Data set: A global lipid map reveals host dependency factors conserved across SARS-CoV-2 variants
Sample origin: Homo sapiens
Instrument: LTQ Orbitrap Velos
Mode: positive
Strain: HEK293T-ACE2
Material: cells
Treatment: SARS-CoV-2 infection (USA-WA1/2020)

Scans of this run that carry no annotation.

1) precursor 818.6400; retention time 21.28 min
#Peak m/z	I
184.0692	4.1
633.6906	100.0
677.6391	25.0
759.6019	13.6
760.6761	28.8

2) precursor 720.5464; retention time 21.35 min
#Peak m/z	I
184.0741	100.0
185.0776	18.6
186.0780	8.9
266.2562	2.3
280.3005	5.0
577.5170	5.8
578.5253	7.0
579.5275	62.0

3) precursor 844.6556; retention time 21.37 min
#Peak m/z	I
337.1393	3.3
417.4506	4.0
504.3972	2.0
659.6740	100.0
703.6621	21.6
786.6996	20.2
824.6956	2.5
827.1119	4.6

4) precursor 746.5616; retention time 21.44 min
#Peak m/z	I
176.9927	2.2
184.0741	100.0
185.0779	11.5
186.0786	2.6
265.2546	3.0
266.2580	4.0
603.5374	6.7
604.5383	8.8
605.5435	75.4

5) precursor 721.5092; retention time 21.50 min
#Peak m/z	I
184.0740	100.0
185.0776	14.7
280.3008	28.7
281.3044	18.4
295.1512	2.8
689.6926	2.1
721.5194	2.9

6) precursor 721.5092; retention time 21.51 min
#Peak m/z	I
183.9640	95.7
280.2023	55.4
281.3212	33.8
283.2964	9.1
420.0482	7.3
434.2957	9.8
578.5842	38.2
579.5266	30.9
580.5572	100.0
663.0142	6.4

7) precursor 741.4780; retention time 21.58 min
#Peak m/z	I
362.2580	26.1
363.3615	22.5
378.3089	32.9
379.2495	100.0
380.2626	79.9
381.3196	34.2
570.5793	16.3
599.9415	13.3
600.6821	81.2
723.6740	41.5

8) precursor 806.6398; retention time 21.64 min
#Peak m/z	I
184.1474	28.3
621.5141	13.4
665.5698	92.2
683.6213	3.5
719.5574	6.7
747.7291	19.2
748.6161	100.0
763.4221	79.8
764.5284	4.8
788.7552	7.1

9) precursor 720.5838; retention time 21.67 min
#Peak m/z	I
184.0392	100.0
185.0413	25.8
186.0505	11.8
478.4100	3.2
479.3754	5.4
480.4070	4.5

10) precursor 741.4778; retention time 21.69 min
#Peak m/z	I
95.0858	7.5
146.9823	100.0
279.2698	25.9
280.2729	9.3
535.5104	15.2
536.5110	14.1
557.4919	10.4
558.4954	9.6
681.4838	36.5
682.4895	50.8

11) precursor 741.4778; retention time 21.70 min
#Peak m/z	I
361.2319	2.1
558.5887	2.4
599.6517	4.0
600.6728	25.0
681.5431	64.1
682.5596	100.0
698.5532	2.5

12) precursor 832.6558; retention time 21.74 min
#Peak m/z	I
184.0458	12.7
355.1790	3.7
647.6915	7.0
745.7843	2.6
772.6238	2.5
773.6588	19.1
774.6374	100.0
814.8410	2.4
815.6526	2.0

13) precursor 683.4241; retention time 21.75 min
#Peak m/z	I
453.2223	3.8
479.2484	3.6
557.3031	21.0
579.6440	100.0
605.4123	23.3

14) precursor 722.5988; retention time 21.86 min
#Peak m/z	I
184.0743	100.0
185.0779	26.6
186.0788	10.5

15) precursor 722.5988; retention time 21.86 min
#Peak m/z	I
184.0384	100.0
185.0414	30.1
186.0193	11.6

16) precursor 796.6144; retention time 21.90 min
#Peak m/z	I
184.0107	100.0
184.9929	17.2
185.9974	3.5
509.3982	2.2
526.3285	6.1
527.3355	10.3
528.3004	2.4
737.5258	3.5

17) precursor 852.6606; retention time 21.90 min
#Peak m/z	I
184.0741	24.2
464.3050	6.8
488.4900	7.7
720.8417	32.6
721.6627	100.0
770.5420	5.4
793.7422	10.0
794.5327	6.9
834.6116	7.8
845.5963	5.0

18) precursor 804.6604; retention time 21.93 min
#Peak m/z	I
184.1142	40.5
420.3099	30.2
464.5112	29.7
490.5955	38.7
619.6245	86.2
663.6676	57.3
745.4820	41.6
746.8146	100.0
761.4680	34.7
786.7198	51.1

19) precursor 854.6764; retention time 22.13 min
#Peak m/z	I
445.2102	28.7
492.3585	60.5
552.2590	21.4
627.7491	33.7
635.7285	39.6
669.7519	100.0
698.7244	26.7
740.4124	95.5
796.6861	90.1
836.5759	26.2

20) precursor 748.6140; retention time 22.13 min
#Peak m/z	I
183.9990	100.0
185.0173	25.6
186.0132	11.1

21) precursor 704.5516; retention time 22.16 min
#Peak m/z	I
109.1014	5.4
266.2848	9.6
267.2884	12.5
313.2756	5.9
314.2784	6.2
339.2907	61.0
340.2943	100.0
341.2971	75.7
364.2629	8.9
365.2666	14.4

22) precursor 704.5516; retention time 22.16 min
#Peak m/z	I
339.2677	21.9
340.2847	34.6
341.3038	24.8
364.2454	71.3
365.2450	100.0
366.2441	59.1
391.2504	10.5
392.2567	7.2
563.5380	10.2
686.5540	35.0

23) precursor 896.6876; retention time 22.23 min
#Peak m/z	I
301.2524	12.5
436.9789	22.1
657.1974	11.2
711.6411	100.0
765.9081	11.7
779.6394	10.9
836.5978	13.2
838.7230	66.0
878.5344	38.8
879.7613	12.7

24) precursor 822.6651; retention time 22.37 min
#Peak m/z	I
183.9891	100.0
681.1441	6.2
681.7467	62.1
763.6865	3.6
764.7433	12.2
784.8163	2.2

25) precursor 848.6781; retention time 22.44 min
#Peak m/z	I
183.9696	92.8
255.2457	13.5
284.2268	14.3
605.6147	10.8
662.7231	30.8
663.7084	89.2
707.5970	100.0
788.6733	13.7
789.4693	20.8
831.5804	21.7

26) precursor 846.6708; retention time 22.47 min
#Peak m/z	I
184.1089	14.8
578.4020	6.4
613.4231	2.1
660.3289	4.0
661.6257	100.0
703.9194	5.4
705.6531	46.9
788.6351	16.9
826.6820	2.3

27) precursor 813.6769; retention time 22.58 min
#Peak m/z	I
184.0188	100.0
185.0097	25.8
186.0973	7.2
753.6523	2.3
754.6500	2.7
794.7352	5.0
795.7480	22.5

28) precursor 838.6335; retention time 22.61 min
#Peak m/z	I
183.9759	100.0
526.2924	2.7
552.3871	2.2
655.6116	3.3
778.5646	10.8
779.5438	12.8

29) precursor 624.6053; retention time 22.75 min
#Peak m/z	I
225.1288	13.5
233.1378	14.8
264.3125	20.7
339.2318	95.6
340.3536	100.0
461.3006	12.9
548.5522	92.9
566.5626	86.1
606.6580	59.8
607.5006	57.6

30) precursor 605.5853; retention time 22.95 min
#Peak m/z	I
265.3045	3.5
299.2220	72.6
341.3224	3.8
346.3405	72.4
569.6169	3.7
570.5642	100.0
586.5627	3.0
588.5164	84.3

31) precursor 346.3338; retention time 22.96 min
#Peak m/z	I
97.1182	7.6
110.1357	3.9
111.1082	6.3
121.0543	16.9
135.1000	22.7
136.1482	4.1
149.1453	9.6
158.1854	6.4
163.1604	4.7
272.3276	100.0

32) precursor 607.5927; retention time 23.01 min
#Peak m/z	I
299.2754	27.2
300.2773	46.0
301.2834	23.3
346.3781	21.4
347.3471	37.5
348.3511	29.5
551.4111	13.8
572.6172	100.0
589.9662	20.4
590.7298	97.3

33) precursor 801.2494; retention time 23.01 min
#Peak m/z	I
184.0440	100.0
184.9931	15.0
782.6640	18.8
783.7101	6.0

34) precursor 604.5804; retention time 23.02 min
#Peak m/z	I
299.2671	70.8
300.3730	3.1
344.3961	3.2
345.3331	59.2
569.5121	100.0
587.5374	95.9

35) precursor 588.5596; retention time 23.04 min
#Peak m/z	I
225.1775	22.1
243.2238	14.2
272.3041	12.1
290.2933	10.6
299.2466	67.1
300.2372	7.7
345.3533	11.8
346.3428	80.6
569.6203	25.4
570.5713	100.0

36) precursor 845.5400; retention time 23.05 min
#Peak m/z	I
183.9651	46.5
268.0460	66.9
660.6448	100.0
760.7667	22.8
781.5845	19.5
785.6901	55.9
787.4208	22.2
788.6191	47.8
802.6866	20.1
823.5820	31.2

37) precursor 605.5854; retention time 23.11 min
#Peak m/z	I
268.2993	5.6
299.1807	45.0
300.3094	42.7
342.3229	6.2
346.3220	30.8
347.3101	37.9
480.3286	6.8
571.4250	100.0
588.8595	18.6
589.6524	80.0

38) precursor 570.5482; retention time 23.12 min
#Peak m/z	I
135.1532	12.1
149.1439	7.4
225.1569	54.3
254.2819	27.1
272.3056	100.0
299.2354	25.6
328.3649	17.0
496.5464	8.9
551.6487	40.7
552.6243	79.8

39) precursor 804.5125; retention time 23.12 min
#Peak m/z	I
91.0542	2.1
124.9999	2.5
184.0740	100.0
185.0776	16.1
186.0786	3.6
322.3481	4.7
385.2748	21.7
420.3235	4.1

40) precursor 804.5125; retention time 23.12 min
#Peak m/z	I
184.0265	16.1
185.0457	2.8
322.3748	2.0
385.2556	29.3
420.3337	100.0
619.6824	2.0
760.4922	7.3
761.5502	4.6
786.6633	12.5
787.5091	4.9

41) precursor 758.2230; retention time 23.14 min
#Peak m/z	I
149.0456	51.0
221.0855	29.7
225.0441	30.9
239.0963	27.9
281.0525	42.7
299.0633	100.0
341.0193	26.3
355.0718	42.3
359.0302	76.3
415.0388	47.5

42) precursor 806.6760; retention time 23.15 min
#Peak m/z	I
294.2260	5.0
364.2296	18.4
392.2635	100.0
415.2708	53.6
418.2199	5.5
420.3948	4.3
421.2946	7.8
443.3058	13.9
665.5833	18.0
788.6016	24.4

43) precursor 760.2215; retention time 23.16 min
#Peak m/z	I
149.0455	73.8
184.0742	79.4
225.0439	36.5
281.0521	38.5
299.0630	100.0
300.0635	37.1
301.0608	51.7
359.0298	60.7
361.0275	54.6
417.0365	44.6

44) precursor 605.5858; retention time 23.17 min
#Peak m/z	I
265.2661	15.0
299.2306	71.6
300.2524	3.8
341.2936	7.5
345.3638	2.9
346.3469	47.8
479.3327	10.6
570.5610	100.0
587.6724	12.5
588.5904	88.6

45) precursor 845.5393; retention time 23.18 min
#Peak m/z	I
268.1431	28.7
660.5919	17.5
703.7429	27.1
704.5767	41.9
761.4915	28.2
785.7513	34.9
786.6310	100.0
787.5960	27.7
801.5104	21.0
802.4283	20.1

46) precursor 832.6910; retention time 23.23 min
#Peak m/z	I
184.1057	25.1
355.0355	67.5
390.2745	100.0
443.3726	32.2
647.6437	57.7
691.6778	33.8
774.6389	60.4
814.7327	23.7
815.4614	20.1
832.6943	32.6

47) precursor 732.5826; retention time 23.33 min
#Peak m/z	I
339.2645	15.1
340.2891	25.8
341.2830	15.7
364.2365	2.2
365.3476	2.7
392.3289	58.7
393.2960	100.0
394.2743	61.1
591.5989	3.3
714.5993	28.6

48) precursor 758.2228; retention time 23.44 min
#Peak m/z	I
149.0454	47.0
221.0851	29.3
225.0439	31.4
239.0960	28.5
281.0520	39.2
299.0629	100.0
341.0188	26.3
355.0712	39.4
359.0298	75.4
415.0381	50.6

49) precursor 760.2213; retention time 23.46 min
#Peak m/z	I
149.0453	30.9
184.0741	100.0
299.0627	53.4
300.0631	25.1
301.0603	28.6
355.0709	22.3
357.0691	20.7
359.0299	31.5
361.0276	24.5
417.0365	27.0

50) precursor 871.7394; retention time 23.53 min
#Peak m/z	I
469.6913	62.7
481.6725	82.3
596.3665	96.3
612.9482	60.2
613.6183	62.6
686.7655	94.7
795.6846	84.8
799.1145	53.5
827.5783	62.3
854.2374	100.0

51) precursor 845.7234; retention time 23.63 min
#Peak m/z	I
184.0742	100.0
185.0780	31.6
186.0785	19.3
265.8569	2.8
306.7860	2.5
401.2057	2.7
572.8409	3.5
625.1349	2.5
725.1946	2.9
762.5963	3.4

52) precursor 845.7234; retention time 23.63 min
#Peak m/z	I
184.0574	81.1
185.0580	44.2
186.0145	41.1
511.2672	16.8
561.4415	15.3
587.2616	35.0
754.0984	26.6
816.0932	100.0
816.8986	33.9
836.1520	50.0

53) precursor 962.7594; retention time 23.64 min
#Peak m/z	I
282.2825	41.3
364.3531	16.9
437.3340	21.9
583.6321	21.3
584.2762	17.8
622.5962	28.0
681.6348	100.0
817.8728	17.5
916.8654	20.8
945.7885	48.8

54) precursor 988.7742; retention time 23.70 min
#Peak m/z	I
282.2431	23.5
308.3088	100.0
583.6125	29.8
591.5903	32.7
592.4743	97.4
681.5758	65.6
707.4224	14.7
890.8990	19.9
931.7284	14.0
988.7800	62.7

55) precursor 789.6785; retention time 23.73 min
#Peak m/z	I
184.0119	100.0
185.0112	28.9
186.0318	7.5
771.0565	4.0
771.7562	17.2

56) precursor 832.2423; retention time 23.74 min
#Peak m/z	I
149.0455	32.8
221.0854	34.3
225.0440	24.3
239.0961	33.4
281.0524	24.8
285.0111	27.9
299.0631	58.4
355.0714	100.0
359.0300	33.9
415.0386	25.3

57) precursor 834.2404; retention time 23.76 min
#Peak m/z	I
149.0454	48.8
221.0851	42.8
225.0439	28.0
239.0958	42.2
285.0100	27.8
299.0628	66.9
355.0711	100.0
356.0717	50.2
357.0692	72.9
359.0296	30.9

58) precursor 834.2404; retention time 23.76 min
#Peak m/z	I
266.9788	14.8
281.0551	25.1
282.0447	12.1
283.0371	15.9
355.0637	100.0
356.0907	54.5
357.0717	81.8
429.1270	10.0
431.0913	12.6
505.1158	11.6

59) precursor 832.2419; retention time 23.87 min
#Peak m/z	I
149.0457	29.0
221.0857	32.3
225.0443	21.6
239.0964	32.8
281.0526	22.1
285.0114	23.5
299.0634	55.1
355.0718	100.0
359.0304	32.6
415.0389	25.2

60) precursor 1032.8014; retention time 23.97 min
#Peak m/z	I
308.2571	100.0
406.4234	51.4
428.2737	26.0
627.6926	40.6
724.5043	57.4
725.5170	19.8
751.6766	15.0
935.0740	68.0
946.3154	20.2
975.0467	15.0
